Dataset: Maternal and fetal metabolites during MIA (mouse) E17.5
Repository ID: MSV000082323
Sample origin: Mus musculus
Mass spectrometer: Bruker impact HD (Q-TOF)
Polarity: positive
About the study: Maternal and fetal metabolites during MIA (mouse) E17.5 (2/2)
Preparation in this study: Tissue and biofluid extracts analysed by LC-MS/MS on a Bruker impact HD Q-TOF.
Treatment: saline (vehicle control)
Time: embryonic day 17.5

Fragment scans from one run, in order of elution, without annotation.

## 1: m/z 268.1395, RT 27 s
250.0819	5
209.1050	5
189.0869	5
178.0820	4
156.0755	6
153.0630	6
138.0448	4
137.0463	100
136.0683	7
132.1010	16
120.0829	5
120.0496	9
110.0713	22
86.0951	8

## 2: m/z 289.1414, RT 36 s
273.0113	68
272.1167	90
271.1368	73
256.1123	68
253.1628	75
226.1172	80
215.1079	68
212.0909	80
189.0965	77
182.0865	58
175.0845	63
126.0536	85
116.0698	100
86.0961	62

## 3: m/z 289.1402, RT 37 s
289.1416	100
271.1313	34
183.1498	15
175.0878	23
173.1274	18
171.1132	15
166.0935	18
148.0607	14
143.1182	27
130.0833	33
129.1040	20
127.0422	15
118.0854	16
86.0970	36

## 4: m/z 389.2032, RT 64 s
389.2021	100
387.1904	22
372.1855	26
370.2130	20
300.1589	23
243.1317	21
242.1487	37
215.1424	23
201.0823	20
187.0750	31
171.1127	34
143.1191	40
89.0720	22
86.0978	35

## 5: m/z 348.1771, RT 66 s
348.1777	41
330.1643	22
329.1886	32
242.1463	19
235.0908	18
229.1225	28
228.1327	24
216.0993	40
201.1225	54
200.1395	45
185.1678	18
177.0837	19
173.1291	22
86.0976	100

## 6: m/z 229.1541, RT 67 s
229.1529	98
221.1147	9
219.0912	7
212.0989	10
204.9699	7
184.1572	7
179.0751	7
177.0550	8
173.1377	7
147.1112	7
133.0311	12
130.9018	7
116.0711	27
86.0973	100

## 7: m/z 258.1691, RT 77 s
258.1692	82
242.1463	8
200.1394	6
189.1230	5
183.1132	9
175.1187	13
143.1180	4
132.1006	7
131.1186	11
129.0671	6
116.0713	7
87.0998	6
86.0969	100
84.0446	4

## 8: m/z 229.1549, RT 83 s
229.1555	100
212.0899	2
173.1311	2
132.1027	2
129.1017	6
117.0741	4
116.0713	57
86.0972	35

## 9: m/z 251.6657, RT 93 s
246.1833	9
233.0916	10
156.0721	15
147.1136	36
143.1206	10
136.0779	9
132.0997	8
130.0862	21
129.1017	20
120.0817	20
110.0716	11
87.1014	9
86.0972	100
84.0825	15

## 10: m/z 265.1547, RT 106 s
265.1570	100
212.1737	22
195.0827	26
172.0754	19
171.1117	23
166.0803	50
143.1198	22
131.0852	28
121.0834	20
120.0794	86
117.0727	24
116.0714	51
110.0721	19
86.0974	86

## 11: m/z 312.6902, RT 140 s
312.6926	9
267.1080	56
250.0795	15
249.0995	37
239.1098	12
233.1426	10
221.1021	33
194.0941	10
176.0827	18
166.0627	9
133.1051	8
132.1017	43
120.0793	62
86.0977	100

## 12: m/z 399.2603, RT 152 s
399.2650	20
397.2039	7
397.1541	7
284.1952	5
270.1791	16
268.1662	9
245.1860	8
231.1673	8
230.1557	9
229.1556	100
171.1135	11
143.1193	13
129.1040	7
86.0967	25

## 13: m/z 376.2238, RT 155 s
376.2234	100
263.1390	10
261.1561	12
245.1865	9
245.1309	48
233.1639	7
229.1552	22
217.1366	42
206.0993	7
205.0969	26
188.0692	21
172.1161	6
120.0814	15
86.0973	18

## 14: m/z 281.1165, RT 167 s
281.1145	100
264.1385	18
263.1087	15
258.1165	13
239.1075	14
222.1247	21
193.1045	13
187.0756	15
178.0713	14
161.0603	50
118.0894	13
110.0687	15
107.0505	18
86.0999	28

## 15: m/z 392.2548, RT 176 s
392.2508	59
390.2206	10
279.1679	30
261.1607	28
233.1655	9
228.1801	7
227.1750	100
227.1231	7
199.1808	44
166.0854	9
129.0994	6
120.0821	17
116.0696	8
86.0971	39

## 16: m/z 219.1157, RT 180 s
219.1120	100
210.1035	9
205.1017	6
200.0625	7
197.1587	8
188.1497	6
187.1411	8
181.0705	6
170.0415	8
149.0701	19
148.0569	6
143.0885	8
142.0874	78
102.0373	6

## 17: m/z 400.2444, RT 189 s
398.1982	21
398.1648	15
334.7007	17
247.1150	14
243.1306	17
242.1975	25
230.1569	24
229.1545	100
201.1258	24
199.1790	15
133.0593	21
120.0800	57
116.0771	17
86.0975	26

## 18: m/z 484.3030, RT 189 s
484.3007	100
482.2810	11
482.2161	6
466.2858	5
438.2952	20
318.1803	5
283.1017	5
229.1599	5
201.1220	9
156.0781	9
136.0771	6
120.0820	12
110.0678	6
86.0972	20

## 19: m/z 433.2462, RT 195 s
433.2444	22
431.2966	17
431.2073	15
376.1876	20
302.1972	18
283.0750	17
263.1393	44
263.1031	56
235.1040	100
227.1121	15
129.1003	36
121.0840	21
120.0799	46
86.0970	62

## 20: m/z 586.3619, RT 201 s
586.3610	22
583.2121	6
440.2316	5
360.1980	5
274.1357	6
248.1152	10
247.1106	100
229.1546	16
227.1756	17
200.1848	5
199.1828	11
185.1286	6
120.0800	6
86.0967	22

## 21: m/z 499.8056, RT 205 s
499.8033	23
498.2842	30
481.2812	49
480.2752	94
463.2664	25
462.2655	100
361.2204	15
355.2680	13
337.2530	36
276.1299	20
244.1644	16
126.0222	56
120.0827	33
86.0941	15

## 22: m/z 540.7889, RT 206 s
540.7858	77
538.3934	28
538.2740	48
520.2690	40
426.7272	23
376.1870	25
269.1627	30
229.1551	40
229.1185	43
201.1237	98
177.1022	25
148.0042	32
120.0798	71
86.0977	100

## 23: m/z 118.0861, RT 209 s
118.1121	11
118.0860	100
117.0696	11

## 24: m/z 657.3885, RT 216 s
657.3910	100
573.2304	19
480.2833	18
371.2407	19
343.1566	19
272.1602	29
263.1391	27
243.1347	23
199.1835	18
177.1320	21
171.1137	36
143.1156	35
130.0656	19
86.0972	26

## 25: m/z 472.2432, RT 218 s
472.2443	62
470.3176	5
469.3135	8
348.1610	7
347.1609	26
303.1696	21
181.1064	15
180.1022	100
168.0640	7
124.0718	6
86.0978	4

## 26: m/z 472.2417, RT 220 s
472.2445	100
469.3020	56
347.1633	90
341.2589	29
303.1742	42
283.1694	36
220.1144	28
199.1825	31
181.1057	35
180.1017	83
173.0973	26
157.0979	28
132.0975	51
110.0746	30

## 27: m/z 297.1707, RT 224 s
297.1695	72
285.1582	69
226.1432	18
224.1366	18
212.1289	18
211.1227	48
189.1075	14
136.0774	17
133.1046	18
126.0921	30
125.0838	91
124.0742	100
84.0798	14
83.0864	16

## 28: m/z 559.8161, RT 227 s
558.2708	37
557.3085	30
545.2991	39
531.2542	74
530.2425	27
326.2375	25
248.1210	40
227.1744	100
199.1806	53
163.0421	25
147.0749	85
130.0681	32
130.0491	30
86.0979	68

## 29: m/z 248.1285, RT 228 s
248.1262	100
239.2066	4
237.9153	4
217.0785	4
212.8963	4
206.1165	12
202.1205	23
194.0254	3
184.1107	12
161.1186	3
160.1110	23
131.0843	3
121.0815	3
84.0813	4

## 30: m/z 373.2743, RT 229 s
373.2738	100
371.2596	59
355.2619	53
261.1652	20
234.0232	18
227.1727	21
221.1542	23
217.1590	36
213.1646	27
199.1457	18
161.1311	16
160.1324	29
147.1149	26
145.0977	16

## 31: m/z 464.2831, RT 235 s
464.2878	100
462.2615	29
446.2011	17
427.2755	26
301.1481	20
287.2018	17
271.2093	25
251.1796	25
248.0828	20
215.1864	21
152.0576	23
147.1164	16
126.0232	33
86.0966	19

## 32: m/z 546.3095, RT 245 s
546.3128	79
544.3152	62
544.2712	46
543.3225	59
511.2894	56
510.2926	60
492.2914	98
474.2733	40
337.2564	60
201.1247	59
184.0716	100
175.1166	44
156.0351	40
86.0956	44

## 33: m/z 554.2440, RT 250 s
554.2464	100
546.2589	1
537.2383	6
536.2380	16
520.2302	2
519.2228	5
518.2252	12
502.2167	2
501.2162	5
500.2135	14
473.3311	2
337.2478	1
175.1451	1
107.0862	2

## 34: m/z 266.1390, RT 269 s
266.1395	45
263.1524	32
254.1460	40
253.8390	17
244.8901	17
242.1355	61
233.1307	47
224.1255	100
215.1187	68
206.1135	33
180.0989	16
179.0955	41
151.0599	21
109.1008	17

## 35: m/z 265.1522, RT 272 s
263.1488	67
254.1463	72
251.1376	42
245.1391	30
242.1340	25
233.1291	97
224.1249	100
215.1183	68
215.0674	15
206.1129	52
205.0979	15
201.1661	26
177.0858	15
164.0784	25

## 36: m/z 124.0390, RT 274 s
124.0395	100
84.9639	12

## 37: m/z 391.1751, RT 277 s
391.1737	42
389.2647	12
389.2226	6
373.2733	10
371.2614	9
359.2640	7
353.2516	11
330.2460	8
293.1365	10
292.1301	95
278.1095	7
277.1061	100
259.0951	33
221.0476	12

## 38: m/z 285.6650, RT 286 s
274.1570	28
263.1537	20
254.1418	29
251.1397	55
245.1405	20
242.1383	61
233.1317	71
224.1225	100
217.1196	17
215.1180	53
206.1156	34
200.1048	17
190.0920	20
176.0790	21

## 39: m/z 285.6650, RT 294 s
283.1637	10
273.1590	9
272.1555	93
272.1260	11
263.1508	64
262.1415	12
260.1439	35
254.1447	23
242.1362	30
233.1302	100
224.1253	92
215.1205	44
206.1113	12
196.0956	11

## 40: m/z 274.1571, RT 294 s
274.1577	21
272.1593	25
263.1511	21
260.1452	27
233.1281	31
230.1634	17
224.1254	100
213.1167	15
206.1113	30
201.0902	16
185.0898	15
178.0949	18
161.0905	16
147.1207	26

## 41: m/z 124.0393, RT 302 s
124.0381	100
113.9626	7

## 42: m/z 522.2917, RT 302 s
522.2881	100
504.2721	44
503.2928	28
487.2635	33
486.2642	30
441.3344	50
423.3239	39
323.2384	28
199.1488	37
189.1615	31
187.1503	33
161.1337	38
148.0032	43
83.0870	32

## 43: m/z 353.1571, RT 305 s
353.1559	100
341.1028	5
338.2300	5
335.2173	5
325.2487	4
299.2750	5
299.1950	4
289.1432	6
197.1303	7
182.1085	4
173.1331	5
131.0836	8
123.0814	6
115.0582	5

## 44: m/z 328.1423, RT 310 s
328.1434	100
312.0189	5
310.6730	5
308.7290	5
305.1404	5
303.1588	8
298.1310	62
268.1192	29
239.1162	8
238.1097	14
225.1067	6
215.1154	5
208.0993	14
194.0819	10

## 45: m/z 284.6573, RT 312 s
273.1497	27
271.1505	23
262.1354	17
253.1395	28
242.1300	7
241.1274	28
233.1230	7
232.1226	75
223.1155	100
217.1191	8
214.1112	42
209.1176	7
168.0380	8
167.0374	10

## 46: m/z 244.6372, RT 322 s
242.1349	100
233.1349	66
224.1217	22
211.1436	12
211.1220	12
206.1062	13
199.0988	15
197.0970	14
186.1387	13
186.1160	14
169.0729	16
167.0160	12
146.1097	15
121.1010	14

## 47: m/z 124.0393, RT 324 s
124.0390	100
114.9670	9

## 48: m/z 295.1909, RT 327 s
279.2314	14
278.1947	20
277.2285	13
277.1804	73
275.1855	10
249.1839	22
199.0676	10
180.1072	11
163.1131	12
163.0734	21
161.8448	9
123.0451	100
82.9992	9
79.0585	9

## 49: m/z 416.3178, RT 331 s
397.3070	12
375.2845	6
358.2802	15
357.2786	100
339.2670	9
261.1872	9
216.1825	7
201.1631	6
181.1170	6
163.1492	6
161.1314	12
147.1153	8
135.1171	7
133.1025	8

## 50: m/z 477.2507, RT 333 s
477.2494	19
475.3470	10
457.2906	12
450.2595	18
449.2585	100
439.3254	5
432.2520	7
431.2449	35
413.2377	16
395.2247	7
357.1679	4
177.1734	3
159.1169	4
81.0702	3

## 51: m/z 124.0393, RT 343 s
124.0408	100
99.9470	6
96.0474	11

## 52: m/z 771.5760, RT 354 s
769.5656	11
392.2880	29
391.2843	100
374.2764	22
373.2730	59
361.2744	17
357.2754	10
356.2701	13
355.2625	59
344.2661	9
343.2621	41
337.2511	14
310.2618	11
309.2568	46

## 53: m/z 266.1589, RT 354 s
254.1446	71
249.1560	24
247.1202	22
245.1400	93
244.1183	55
235.7655	22
225.1775	23
225.1349	27
224.1255	100
223.1335	22
206.1122	35
151.0469	19
111.1133	23
95.0867	32

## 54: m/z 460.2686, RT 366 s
460.2677	69
458.3465	6
438.7391	13
438.2315	19
417.2205	10
416.2158	13
415.2128	92
313.1632	5
295.1201	8
281.1368	18
135.0794	40
133.0675	7
120.0902	9
119.0853	100

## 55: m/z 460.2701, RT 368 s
460.2712	39
458.2881	11
458.2386	8
457.3255	10
447.2447	13
416.2181	15
415.2103	80
281.1382	21
175.1431	13
135.0799	44
133.0652	12
129.0530	13
120.0904	9
119.0859	100

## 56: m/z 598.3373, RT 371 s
598.3382	5
580.3152	4
577.3345	4
575.3239	5
547.3337	6
529.3336	4
356.2674	14
355.2641	35
337.2522	4
209.0625	10
208.0602	100
190.0488	21
163.0589	6
162.0558	61

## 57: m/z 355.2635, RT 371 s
355.2603	100
353.2579	18
353.1434	26
325.2573	16
322.1950	16
313.2139	15
293.2091	15
227.1535	15
218.1510	26
203.1783	16
195.1348	20
159.1244	15
147.1207	38
109.0991	27

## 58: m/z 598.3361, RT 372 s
575.3173	16
547.3327	10
480.2733	9
463.2597	9
462.2629	9
373.2651	11
356.2709	15
355.2631	41
227.1800	10
209.0667	11
208.0615	100
190.0493	33
162.0541	97
146.0593	65

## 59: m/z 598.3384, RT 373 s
580.3268	4
577.2959	5
575.3325	6
562.3192	4
529.3181	5
498.2890	6
356.2625	9
355.2605	35
337.2513	7
209.0645	11
208.0596	100
190.0507	17
162.0552	45
146.0590	5

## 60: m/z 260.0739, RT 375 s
260.0703	54
245.0491	100
237.0254	14
230.1226	11
217.0507	9
216.0489	32
212.0680	26
205.0371	10
204.0464	13
201.0747	9
168.0859	9
162.1383	9
158.0571	13
130.0655	14

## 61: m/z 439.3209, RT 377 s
439.3241	100
437.1909	66
396.3286	24
395.3279	17
253.1962	19
205.1282	23
187.1473	16
177.1645	74
161.1313	17
149.1348	20
147.1179	23
145.1029	21
121.1029	32
95.0889	21

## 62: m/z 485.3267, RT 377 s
485.3300	100
483.3135	32
468.3134	10
467.3119	41
453.3062	12
449.3077	12
445.2925	19
440.3240	11
439.3231	46
421.3088	32
409.3193	12
159.1175	12
149.0976	20
119.0865	11

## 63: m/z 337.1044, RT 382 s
337.1038	100
335.2139	45
335.1359	9
319.6737	12
308.1962	10
290.1627	14
262.0643	10
216.9644	9
201.1670	16
189.0369	9
184.0689	13
159.1155	12
158.9946	10
109.0991	13

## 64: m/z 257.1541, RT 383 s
255.1531	20
247.1487	19
246.1467	60
243.1431	44
234.1380	95
225.1331	100
216.1286	18
204.1096	17
198.1103	25
184.0927	35
178.0900	17
170.0796	22
135.1151	22
107.0873	16

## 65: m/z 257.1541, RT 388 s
246.1499	51
245.1366	16
242.1338	13
237.1438	15
234.1389	82
233.1323	71
225.1321	100
224.1269	20
217.0774	14
216.1274	14
215.1193	14
184.0938	16
178.0876	12
170.0790	16

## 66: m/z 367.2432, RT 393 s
367.2456	100
365.2851	7
365.2305	7
365.1829	9
365.1366	10
353.6836	7
346.6927	9
335.6747	6
331.9879	8
329.2466	7
322.2686	9
320.2798	6
310.2914	7
85.0696	7

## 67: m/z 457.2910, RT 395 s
457.2908	100
455.3301	16
454.3263	10
441.3364	9
439.3152	8
426.2726	12
411.0057	9
285.2426	51
205.1595	7
177.1637	13
159.1175	7
149.1337	8
133.1019	10
123.1182	7

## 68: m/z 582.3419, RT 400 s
564.3367	7
561.3073	4
546.3325	4
373.2693	5
356.2646	9
355.2631	50
213.1649	4
193.0663	16
192.0653	100
175.0577	4
174.0544	25
161.1277	4
146.0597	45
129.0544	3

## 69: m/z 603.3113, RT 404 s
603.3143	9
512.2790	9
511.2683	17
318.0635	8
317.0645	100
281.0411	19
243.0294	8
225.0183	12
208.0101	9
207.0041	46
204.0876	13
173.0196	12
155.0088	17
98.9863	15

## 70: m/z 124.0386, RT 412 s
124.0389	100
113.9627	10
96.0495	11

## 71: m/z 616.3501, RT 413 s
616.3460	99
614.4113	9
613.3283	9
598.3327	9
554.3097	9
549.2981	7
455.2850	12
367.0878	11
287.0684	12
286.0693	100
243.0275	10
209.0594	9
207.0034	11
162.0596	8

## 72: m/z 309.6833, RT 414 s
309.6795	7
307.1721	6
299.1812	17
298.6786	27
298.1741	100
296.1643	8
287.1712	12
266.1604	5
257.1524	12
248.1402	22
239.1376	16
216.1109	7
202.0937	6
162.0611	6

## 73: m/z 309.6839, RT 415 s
307.6874	12
307.1808	20
299.1740	13
298.6776	15
298.1766	100
296.1789	26
295.6740	66
287.1713	29
266.1491	16
257.1483	15
248.1470	11
162.0615	9
97.9913	9
95.0862	11

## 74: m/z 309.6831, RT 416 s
307.6766	18
307.1799	18
299.1806	15
298.6790	59
298.1743	100
296.6763	14
296.1749	15
287.1708	15
269.1519	11
257.1502	23
248.1436	31
239.1376	11
234.1424	19
230.1413	11

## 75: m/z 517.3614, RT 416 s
515.3704	12
497.3288	8
494.8217	9
494.3134	8
485.3047	15
480.3164	26
479.3129	100
458.3337	10
457.3331	45
412.3308	8
411.3258	9
184.0727	43
149.0967	9
104.1060	25

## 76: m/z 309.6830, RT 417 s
299.6811	17
299.1788	49
298.6770	30
298.1727	100
296.1678	16
295.6758	37
287.1677	23
270.1446	14
258.1643	14
257.1423	21
248.1460	15
243.1585	16
234.1446	31
222.1495	15

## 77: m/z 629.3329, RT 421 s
538.2894	14
537.2846	20
501.2608	5
318.0654	12
317.0630	100
281.0401	12
243.0250	20
225.0152	8
207.0041	34
173.0215	16
171.0073	6
155.0167	5
127.0402	14
98.9830	14

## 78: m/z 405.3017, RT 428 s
405.2998	100
373.2738	54
369.2707	12
356.2770	14
355.2647	44
327.2720	13
309.2555	20
211.1478	10
203.1092	11
197.1310	13
161.1316	10
159.1157	11
147.1138	20
145.1022	20

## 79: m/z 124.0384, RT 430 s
124.0398	100
79.0598	10

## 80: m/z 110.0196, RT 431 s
100.0079	50
99.0131	41
97.0086	62
96.0716	38
96.0096	100
88.0252	53
87.0053	97

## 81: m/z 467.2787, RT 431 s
467.2781	28
465.2919	13
429.3727	8
421.3987	7
329.0480	7
247.0606	23
245.0397	10
229.0456	47
173.0219	27
156.0175	9
155.0102	100
109.0998	9
98.9845	9
95.0824	8

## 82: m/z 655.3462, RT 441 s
564.3040	6
563.3054	5
318.0691	13
317.0614	100
316.9839	5
281.0441	23
243.0232	11
225.0156	4
207.0040	24
173.0210	19
171.0064	5
155.0095	9
109.0291	14
98.9853	7

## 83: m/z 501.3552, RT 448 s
501.3540	100
499.3818	11
498.3703	3
458.3283	4
451.3466	3
441.3582	5
425.3384	2
364.2283	3
232.9245	2
219.1152	2
216.1831	2
207.1700	2
177.1693	2
121.1041	3

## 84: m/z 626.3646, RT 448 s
626.3679	100
623.3317	2
623.0384	6
608.3576	5
535.3265	3
534.3146	11
293.3022	3
292.3019	18
287.0740	7
286.0690	58
268.0539	3
243.0270	5
225.0129	3
98.9854	3

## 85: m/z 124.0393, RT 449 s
124.0868	66
124.0420	100
123.0913	5
123.0552	53

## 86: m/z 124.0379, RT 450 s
124.0396	100
115.9661	8
80.0492	8

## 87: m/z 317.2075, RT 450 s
317.2107	100
314.1655	10
306.1667	14
305.1703	16
282.1649	19
282.1273	10
175.1475	14
173.0946	11
173.0204	10
171.1161	14
165.1640	15
163.0286	10
161.1273	9
119.0874	11

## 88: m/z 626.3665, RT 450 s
626.3689	100
624.3625	4
623.4603	3
535.3192	5
534.3224	11
390.2736	3
310.3079	5
292.3001	13
287.0803	3
286.0689	74
243.0290	3
225.0150	3
184.0387	4
97.0266	3

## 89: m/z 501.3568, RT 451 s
501.3538	100
499.3772	27
498.3607	4
459.3497	3
458.3464	3
457.3292	9
440.3242	3
439.3362	2
387.1954	4
350.2542	3
189.1623	3
177.1698	4
149.1326	3
119.0891	2

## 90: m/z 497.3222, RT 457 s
497.3232	100
495.3075	13
494.3219	3
439.3213	1
419.1888	3
331.0998	1
307.2425	1
210.1076	1
205.9452	1
200.0465	1
176.1602	2
165.1721	1
163.1541	1
145.0845	2

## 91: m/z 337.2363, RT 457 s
337.2393	100
335.2386	18
329.2439	12
307.2212	11
305.2085	72
299.1334	11
295.0162	12
289.1531	13
287.2048	12
286.1696	12
278.2137	14
269.1205	14
131.0841	11
123.0454	89
